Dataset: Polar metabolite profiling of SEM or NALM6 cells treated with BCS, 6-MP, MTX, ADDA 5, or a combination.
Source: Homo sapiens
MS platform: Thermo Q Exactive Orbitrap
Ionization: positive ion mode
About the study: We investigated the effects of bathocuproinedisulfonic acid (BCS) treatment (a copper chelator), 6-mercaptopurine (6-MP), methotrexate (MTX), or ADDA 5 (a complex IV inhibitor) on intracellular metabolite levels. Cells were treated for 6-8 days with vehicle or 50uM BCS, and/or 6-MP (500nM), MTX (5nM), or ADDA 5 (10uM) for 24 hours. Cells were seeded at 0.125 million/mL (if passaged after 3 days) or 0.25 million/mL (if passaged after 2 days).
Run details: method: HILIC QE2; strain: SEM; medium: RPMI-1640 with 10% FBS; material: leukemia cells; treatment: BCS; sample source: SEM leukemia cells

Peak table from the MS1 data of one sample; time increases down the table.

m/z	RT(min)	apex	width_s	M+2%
272.162	0.99	2.7e5	12	-
216.124	0.99	2.3e5	29	-
358.368	1.02	1.6e5	35	-
140.078	1.07	1.3e5	17	-
109.063	1.09	1.7e5	27	-
119.082	1.12	1.4e6	9	-
100.087	1.12	1.1e6	11	-
86.084	1.12	6.2e5	21	-
113.107	1.12	3.2e5	9	-
461.358	1.12	3.0e5	26	-
338.341	1.12	2.4e5	12	-
664.456	1.12	1.5e5	24	-
269.099	1.15	1.3e6	20	-
280.136	1.15	1.1e6	12	-
296.131	1.15	7.7e5	12	-
253.104	1.15	5.1e5	14	-
237.196	1.15	4.3e5	12	-
124.102	1.15	3.2e5	8	-
124.073	1.15	2.9e5	12	-
399.250	1.15	2.7e5	9	-
85.079	1.15	2.6e5	9	-
444.379	1.15	2.2e5	17	-
85.073	1.15	2.1e5	15	-
192.138	1.15	1.9e5	38	-
70.065	1.15	1.8e5	17	-
239.149	1.15	1.7e5	24	-
312.114	1.15	1.4e5	21	-
284.294	1.15	1.4e5	30	-
102.128	1.17	1.8e5	15	-
94.053	1.17	1.6e5	33	-
234.077	1.17	1.3e5	51	-
174.090	1.20	2.4e5	18	-
182.190	1.20	2.0e5	18	-
176.106	1.20	1.9e5	44	-
95.024	1.20	1.4e5	41	-
140.101	1.20	1.4e5	32	-
120.066	1.25	4.7e5	12	-
126.093	1.25	4.3e5	11	-
147.078	1.25	1.5e5	8	-
98.074	1.27	3.8e5	50	-
181.145	1.27	1.5e5	48	-
126.074	1.27	1.4e5	32	-
73.076	1.30	9.8e5	6	-
208.119	1.30	9.5e5	39	-
102.066	1.30	8.6e5	9	-
170.092	1.30	8.1e5	6	-
206.104	1.30	7.4e5	11	-
131.082	1.30	5.7e5	6	-
222.135	1.30	4.9e5	9	-
224.114	1.30	4.8e5	11	-
168.077	1.30	4.8e5	6	-
185.103	1.30	4.7e5	9	-
145.097	1.30	4.7e5	6	-
182.093	1.30	4.7e5	6	-
129.066	1.30	4.5e5	9	-
179.129	1.30	4.2e5	14	-
209.103	1.30	4.2e5	8	-
247.130	1.30	3.9e5	17	-
216.124	1.30	3.8e5	8	-
236.114	1.30	3.7e5	6	-
235.130	1.30	3.4e5	14	-
178.098	1.30	3.2e5	6	-
210.099	1.30	3.1e5	8	-
171.088	1.30	3.1e5	20	-
184.108	1.30	3.0e5	8	-
211.119	1.30	2.9e5	8	-
113.107	1.30	2.9e5	17	-
240.109	1.30	2.8e5	11	-
261.146	1.30	2.4e5	9	-
127.061	1.30	2.3e5	8	-
207.088	1.30	2.3e5	9	-
226.130	1.30	2.2e5	15	-
212.114	1.30	2.2e5	11	-
191.129	1.30	2.2e5	18	-
162.103	1.30	2.2e5	11	-
101.107	1.30	2.2e5	14	-
221.103	1.30	2.1e5	5	-
249.109	1.30	2.0e5	8	-
288.156	1.30	2.0e5	15	-
251.125	1.30	2.0e5	11	-
113.082	1.30	1.9e5	14	-
274.141	1.30	1.9e5	11	-
201.098	1.30	1.8e5	14	-
173.103	1.30	1.8e5	9	-
143.093	1.30	1.7e5	21	-
221.114	1.30	1.6e5	9	-
160.108	1.30	1.6e5	21	-
225.098	1.30	1.5e5	8	-
236.150	1.30	1.5e5	24	-
203.093	1.30	1.5e5	18	-
235.167	1.30	1.4e5	21	-
240.145	1.30	1.4e5	18	-
155.056	1.30	1.4e5	14	-
205.128	1.30	1.3e5	11	-
227.104	1.30	1.3e5	30	-
272.125	1.30	1.3e5	11	-
198.107	1.30	1.3e5	21	-
124.051	1.32	8.6e5	21	-
98.068	1.32	3.6e5	15	-
124.102	1.32	2.6e5	21	-
98.067	1.32	2.0e5	18	-
108.068	1.32	1.6e5	41	-
107.060	1.35	1.6e6	6	-
115.050	1.35	1.6e6	6	-
112.051	1.35	1.6e6	8	14
99.079	1.35	1.5e6	30	-
76.039	1.35	1.2e6	5	-
84.056	1.35	8.6e5	20	-
72.068	1.35	8.1e5	21	-
96.068	1.35	6.4e5	6	-
99.068	1.35	5.5e5	18	-
84.044	1.35	5.2e5	20	-
114.103	1.35	4.3e5	11	-
126.093	1.35	3.8e5	8	-
80.049	1.35	2.8e5	30	-
154.081	1.35	1.6e5	35	-
187.119	1.35	1.5e5	14	-
212.151	1.35	1.3e5	23	-
132.077	1.35	1.3e5	18	-
86.084	1.37	5.1e5	6	-
124.096	1.37	3.2e5	50	-
124.073	1.37	2.0e5	11	-
128.954	1.37	1.7e5	39	-
86.079	1.47	1.2e6	5	-
112.063	1.47	1.3e5	36	-
135.079	1.52	2.9e5	31	-
126.087	1.52	2.5e5	43	-
241.120	1.52	1.6e5	23	-
86.084	1.55	5.1e5	9	-
121.064	1.55	4.2e5	47	-
98.068	1.60	3.5e5	22	-
87.055	1.65	1.3e6	21	-
100.087	1.65	1.3e6	15	-
98.048	1.65	8.2e5	22	-
99.068	1.65	6.1e5	24	-
90.055	1.65	3.5e5	31	-
86.073	1.65	2.6e5	16	-
133.080	1.65	1.9e5	49	-
181.991	1.65	1.7e5	44	-
212.095	1.67	1.5e6	13	-
285.094	1.67	3.4e5	10	-
200.093	1.67	2.5e5	62	-
72.044	1.67	1.9e5	12	-
297.134	1.67	1.5e5	11	-
133.064	1.70	1.3e5	37	-
184.072	1.72	3.7e5	12	-
85.073	1.72	2.6e5	12	-
119.082	1.75	1.6e6	21	-
902.574	1.75	1.2e6	7	-
840.573	1.75	1.1e6	9	-
838.558	1.75	1.1e6	9	-
788.543	1.75	1.1e6	7	-
836.543	1.75	1.1e6	7	-
762.528	1.75	8.0e5	10	-
812.545	1.75	7.9e5	7	-
577.518	1.75	6.9e5	6	-
814.558	1.75	6.6e5	6	-
605.550	1.75	5.6e5	6	-
793.556	1.75	3.7e5	31	-
85.079	1.75	2.8e5	9	-
133.061	1.75	1.8e5	45	-
124.098	1.75	1.5e5	27	-
98.060	1.75	1.3e5	16	-
175.098	1.77	5.4e5	35	-
270.146	1.77	2.4e5	21	-
104.071	1.77	1.6e5	28	-
750.540	1.80	1.4e6	9	-
814.631	1.80	1.3e6	7	-
772.619	1.80	1.2e6	6	-
674.286	1.80	1.2e6	9	-
902.393	1.80	1.2e6	10	-
87.399	1.80	1.1e6	6	-
725.529	1.80	1.1e6	7	-
774.635	1.80	1.1e6	6	-
796.583	1.80	9.9e5	7	-
745.557	1.80	9.0e5	7	-
757.555	1.80	8.2e5	6	-
663.453	1.80	7.9e5	10	-
822.635	1.80	7.4e5	7	-
384.772	1.80	7.4e5	18	-
700.571	1.80	7.4e5	13	-
754.536	1.80	6.9e5	6	-
745.593	1.80	6.6e5	6	-
820.620	1.80	6.6e5	7	-
795.571	1.80	6.6e5	6	-
538.520	1.80	6.5e5	7	-
102.066	1.80	6.5e5	7	-
748.577	1.80	6.2e5	32	-
800.614	1.80	5.5e5	6	-
742.537	1.80	5.4e5	6	-
87.623	1.80	5.3e5	6	-
680.479	1.80	4.8e5	10	-
778.571	1.80	4.7e5	7	-
90.177	1.80	4.6e5	27	-
721.592	1.80	4.5e5	37	-
520.509	1.80	4.4e5	7	-
781.591	1.80	4.4e5	9	-
840.642	1.80	4.1e5	13	-
824.651	1.80	4.0e5	12	-
822.599	1.80	3.9e5	25	-
87.398	1.80	3.9e5	28	-
882.601	1.80	3.8e5	21	-
791.623	1.80	3.6e5	25	-
742.573	1.80	3.5e5	27	-
818.604	1.80	3.5e5	32	-
87.063	1.80	3.0e5	22	-
222.099	1.80	2.7e5	25	-
101.107	1.80	1.8e5	9	-
73.076	1.82	7.4e5	13	-
114.103	1.82	5.5e5	21	-
233.151	1.82	5.0e5	18	-
130.061	1.82	3.4e5	19	-
143.082	1.82	3.2e5	19	-
216.124	1.82	2.7e5	13	-
233.115	1.82	2.3e5	33	-
263.125	1.82	1.8e5	30	-
223.119	1.82	1.7e5	22	-
719.576	1.89	1.4e6	22	-
781.555	1.89	1.1e6	19	-
716.558	1.89	1.0e6	19	-
776.581	1.89	5.6e5	6	-
407.000	1.89	5.2e5	9	-
705.525	1.89	5.2e5	28	-
736.576	1.89	5.1e5	22	-
99.068	1.89	5.1e5	4	-
221.117	1.89	5.1e5	16	-
352.160	1.89	5.0e5	16	-
421.317	1.89	4.9e5	16	-
690.541	1.89	4.7e5	22	-
708.543	1.89	4.1e5	12	-
275.112	1.89	3.7e5	6	-
680.521	1.89	3.6e5	19	-
444.032	1.89	3.6e5	6	-
284.070	1.89	3.4e5	12	-
293.174	1.89	3.3e5	9	-
466.175	1.89	3.2e5	10	-
471.071	1.89	3.2e5	13	-
435.316	1.89	3.2e5	13	-
81.505	1.89	3.0e5	27	-
86.073	1.89	3.0e5	25	-
342.191	1.89	2.9e5	10	-
678.506	1.89	2.9e5	15	-
449.149	1.89	2.8e5	9	-
312.326	1.89	2.5e5	6	-
312.101	1.89	2.3e5	27	-
147.067	1.89	1.5e5	34	-
121.076	1.92	3.2e5	24	-
205.108	1.92	2.9e5	22	-
272.162	1.92	2.4e5	21	-
295.190	1.92	2.2e5	9	-
102.091	1.92	2.1e5	9	-
277.140	1.92	1.8e5	22	-
460.328	1.94	3.2e5	9	-
181.991	1.94	1.5e5	9	-
107.060	1.97	1.5e6	13	-
441.126	1.97	1.4e6	18	-
239.128	1.97	1.3e6	18	-
100.087	1.97	1.1e6	10	-
475.088	1.97	1.1e6	18	32
237.112	1.97	6.0e5	12	-
209.117	1.97	5.8e5	13	-
329.005	1.97	5.7e5	13	-
327.008	1.97	5.5e5	16	-
453.368	1.97	4.4e5	18	-
255.122	1.97	3.7e5	9	-
501.115	1.97	3.1e5	10	-
502.041	1.97	2.9e5	10	-
277.179	1.97	2.4e5	10	-
693.560	1.97	2.2e5	9	-
369.351	1.99	8.9e5	19	-
315.122	2.02	8.3e5	19	-
332.149	2.02	4.5e5	12	-
82.053	2.04	1.6e6	13	-
99.079	2.04	1.6e6	15	-
434.312	2.04	1.3e6	19	-
163.075	2.04	1.2e6	13	-
98.048	2.04	1.1e6	12	-
243.183	2.04	8.2e5	18	-
99.068	2.04	7.1e5	10	-
97.063	2.04	6.2e5	24	-
740.521	2.04	5.8e5	15	-
309.227	2.04	5.2e5	9	-
193.122	2.04	4.1e5	12	-
399.250	2.04	3.9e5	27	-
502.293	2.04	3.2e5	10	-
269.138	2.04	3.0e5	10	-
449.349	2.04	2.8e5	15	-
816.643	2.04	2.3e5	13	-
401.341	2.04	2.1e5	13	-
744.553	2.07	1.6e6	31	-
522.355	2.07	1.4e6	12	-
119.082	2.07	1.3e6	21	-
470.068	2.07	1.2e6	6	-
862.624	2.07	1.1e6	13	-
744.589	2.07	1.1e6	10	-
701.557	2.07	1.1e6	10	-
718.537	2.07	9.4e5	24	-
704.524	2.07	9.1e5	19	-
720.587	2.07	9.0e5	19	-
178.123	2.07	8.9e5	25	-
118.065	2.07	8.6e5	7	-
770.562	2.07	8.2e5	22	-
794.567	2.07	7.0e5	9	-
544.340	2.07	6.1e5	10	-
792.553	2.07	5.9e5	22	-
692.557	2.07	5.9e5	29	-
280.136	2.07	5.8e5	25	-
720.551	2.07	5.5e5	28	-
798.630	2.07	5.4e5	10	-
675.542	2.07	5.3e5	19	-
84.507	2.07	5.2e5	22	-
839.632	2.07	5.0e5	18	-
192.138	2.07	4.7e5	12	-
378.987	2.07	4.5e5	10	-
780.588	2.07	4.4e5	10	-
78.174	2.07	4.2e5	18	-
87.623	2.07	3.8e5	21	-
254.211	2.07	3.5e5	12	-
193.159	2.07	2.9e5	12	-
217.107	2.07	2.9e5	18	-
358.368	2.07	2.9e5	21	-
731.605	2.07	2.8e5	21	-
88.022	2.07	2.6e5	41	-
211.169	2.07	2.5e5	22	-
285.094	2.07	2.4e5	161	-
167.107	2.07	2.3e5	25	-
352.321	2.07	2.2e5	32	-
130.159	2.07	2.1e5	21	-
135.080	2.07	2.1e5	68	-
153.091	2.07	1.6e5	18	-
724.525	2.09	1.3e6	15	-
84.509	2.09	1.2e6	13	-
114.037	2.09	8.8e5	6	-
813.682	2.09	6.9e5	24	-
775.602	2.09	6.7e5	22	-
380.163	2.09	6.2e5	7	-
296.131	2.09	6.0e5	22	-
357.087	2.09	5.6e5	6	-
209.154	2.09	3.8e5	15	-
356.014	2.09	3.8e5	7	-
797.586	2.09	3.7e5	19	-
473.083	2.09	3.6e5	7	-
798.596	2.09	3.5e5	35	-
250.063	2.09	3.0e5	13	-
295.211	2.09	2.8e5	12	-
628.537	2.09	2.5e5	10	-
242.175	2.09	2.5e5	24	-
546.355	2.09	2.3e5	10	-
161.096	2.09	2.1e5	10	-
487.099	2.09	1.7e5	7	-
251.185	2.11	9.4e5	10	-
318.054	2.11	4.6e5	10	-
163.133	2.11	4.3e5	18	-
91.054	2.11	2.6e5	21	-
755.539	2.11	2.6e5	12	-
748.523	2.11	1.7e5	13	-
216.196	2.14	4.5e5	10	-
237.169	2.14	4.2e5	7	-
220.133	2.14	1.9e5	10	-
180.175	2.19	1.3e6	12	-
380.036	2.19	9.4e5	13	-
208.170	2.19	6.0e5	10	-
163.148	2.19	5.7e5	10	-
309.126	2.19	4.7e5	12	-
181.159	2.19	4.4e5	10	-
266.172	2.19	2.9e5	6	-
432.280	2.19	2.7e5	9	-
173.133	2.19	2.3e5	7	-
172.141	2.19	1.5e5	7	-
388.254	2.21	3.6e5	12	-
330.054	2.21	3.1e5	16	-
180.102	2.21	2.9e5	13	-
343.295	2.21	2.5e5	9	-
236.047	2.24	3.1e5	10	-
117.091	2.24	1.9e5	15	-
142.123	2.24	1.6e5	13	-
193.144	2.26	5.9e5	12	-
327.201	2.26	2.8e5	7	-
214.180	2.26	2.4e5	22	-
248.103	2.26	1.9e5	7	-
139.050	2.26	1.8e5	9	-
395.995	2.26	1.5e5	9	-
122.096	2.29	1.5e6	25	-
249.134	2.29	6.7e5	10	-
344.227	2.29	5.9e5	12	-
166.159	2.29	3.8e5	9	-
184.170	2.29	3.6e5	9	-
172.108	2.29	2.2e5	9	-
186.087	2.29	2.0e5	21	-
133.080	2.29	1.8e5	13	-
269.099	2.31	1.0e6	22	-
230.175	2.31	8.5e5	7	-
516.008	2.31	2.9e5	7	-
136.112	2.31	2.6e5	25	-
147.092	2.31	2.3e5	16	-
223.119	2.31	1.7e5	7	-
183.102	2.31	1.5e5	13	-
283.175	2.34	1.6e6	7	-
300.201	2.34	1.4e6	7	-
250.118	2.34	5.6e5	10	-
